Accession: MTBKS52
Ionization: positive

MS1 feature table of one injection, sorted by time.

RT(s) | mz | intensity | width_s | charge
317 | 401.124 | 1.4e1 | 5 | -
317 | 100.512 | 1.0e1 | 17 | -
318 | 197.116 | 3.6e1 | 4 | -
318 | 892.097 | 1.6e1 | 4 | -
318 | 339.088 | 1.0e1 | 3 | -
318 | 102.090 | 6.0e0 | 5 | -
318 | 149.031 | 1.2e1 | 3 | -
319 | 525.073 | 2.4e1 | 3 | -
319 | 499.138 | 8.1e0 | 4 | -
319 | 588.036 | 5.7e1 | 4 | -
319 | 330.058 | 8.6e0 | 5 | -
320 | 829.111 | 5.6e1 | 4 | 1
320 | 592.010 | 4.8e1 | 3 | -
320 | 515.090 | 1.9e1 | 6 | -
320 | 157.997 | 1.5e1 | 7 | -
321 | 111.982 | 1.8e1 | 4 | -
322 | 130.971 | 4.9e1 | 13 | -
322 | 469.020 | 1.2e1 | 6 | -
323 | 265.135 | 6.1e0 | 4 | -
323 | 114.971 | 1.0e1 | 6 | -
324 | 112.957 | 8.1e0 | 3 | -
324 | 236.936 | 7.6e0 | 5 | -
325 | 112.017 | 2.2e1 | 12 | -
325 | 158.002 | 1.1e1 | 5 | -
325 | 815.126 | 6.1e0 | 6 | -
325 | 156.964 | 1.0e1 | 4 | -
325 | 100.511 | 9.4e0 | 6 | -
326 | 130.967 | 5.1e1 | 7 | -
326 | 169.978 | 1.6e1 | 3 | -
326 | 117.933 | 7.1e0 | 6 | -
327 | 141.961 | 3.7e1 | 7 | -
327 | 115.968 | 1.3e1 | 4 | -
327 | 241.880 | 7.1e0 | 3 | -
328 | 186.955 | 3.7e1 | 12 | -
329 | 112.962 | 9.0e0 | 4 | -
329 | 659.145 | 5.2e1 | 3 | -
329 | 111.987 | 1.6e1 | 3 | -
329 | 394.239 | 1.4e1 | 4 | -
329 | 139.986 | 6.1e0 | 6 | -
330 | 451.121 | 1.1e1 | 4 | -
330 | 772.173 | 9.7e0 | 5 | -
330 | 130.969 | 5.3e1 | 5 | -
330 | 128.956 | 4.7e1 | 9 | -
330 | 112.021 | 2.3e1 | 6 | -
330 | 741.144 | 1.2e1 | 3 | -
330 | 349.182 | 8.1e0 | 4 | -
331 | 740.174 | 1.1e1 | 3 | -
331 | 100.509 | 1.1e1 | 5 | -
333 | 759.139 | 5.4e1 | 3 | -
333 | 711.122 | 3.1e1 | 6 | -
334 | 491.080 | 1.8e1 | 5 | -
334 | 157.030 | 6.1e0 | 5 | -
335 | 716.135 | 8.1e0 | 4 | -
335 | 635.240 | 2.4e1 | 3 | -
335 | 117.935 | 6.9e0 | 9 | -
336 | 595.249 | 3.9e1 | 4 | -
337 | 141.962 | 4.4e1 | 15 | -
337 | 114.974 | 1.5e1 | 8 | -
337 | 159.963 | 1.2e1 | 3 | -
338 | 112.019 | 2.2e1 | 5 | -
338 | 156.964 | 1.1e1 | 3 | -
339 | 660.151 | 4.5e1 | 4 | -
339 | 115.968 | 1.2e1 | 7 | -
339 | 209.079 | 5.1e0 | 7 | -
340 | 493.087 | 1.7e1 | 4 | -
340 | 236.941 | 8.4e0 | 3 | -
341 | 100.016 | 5.1e0 | 3 | -
342 | 102.094 | 8.1e0 | 7 | -
342 | 771.181 | 1.9e1 | 5 | -
342 | 100.512 | 1.2e1 | 7 | -
343 | 740.129 | 1.0e1 | 3 | -
344 | 711.116 | 3.5e1 | 3 | -
344 | 773.182 | 2.3e1 | 3 | -
344 | 493.097 | 2.0e1 | 4 | -
344 | 117.946 | 1.0e1 | 3 | -
344 | 149.950 | 9.1e0 | 4 | -
345 | 100.508 | 1.6e1 | 4 | -
345 | 111.522 | 6.1e0 | 4 | -
346 | 771.145 | 4.1e1 | 5 | -
346 | 154.993 | 1.5e1 | 8 | -
346 | 143.957 | 1.0e1 | 4 | -
346 | 117.966 | 5.6e0 | 10 | -
346 | 141.959 | 3.9e1 | 4 | -
347 | 169.982 | 1.4e1 | 5 | -
347 | 213.142 | 5.7e1 | 4 | -
347 | 100.014 | 5.1e0 | 6 | -
348 | 111.988 | 1.7e1 | 8 | -
348 | 291.182 | 1.1e1 | 4 | -
349 | 330.056 | 2.9e1 | 3 | -
349 | 169.979 | 1.8e1 | 3 | -
349 | 115.968 | 1.8e1 | 8 | -
349 | 130.004 | 7.3e0 | 4 | -
350 | 745.128 | 9.1e0 | 4 | -
351 | 579.092 | 4.9e1 | 5 | -
351 | 145.933 | 1.6e1 | 4 | -
351 | 111.518 | 5.3e0 | 4 | -
351 | 184.991 | 5.1e0 | 3 | -
352 | 117.934 | 6.1e0 | 3 | -
352 | 557.129 | 5.0e1 | 4 | -
355 | 789.261 | 1.5e1 | 2 | -
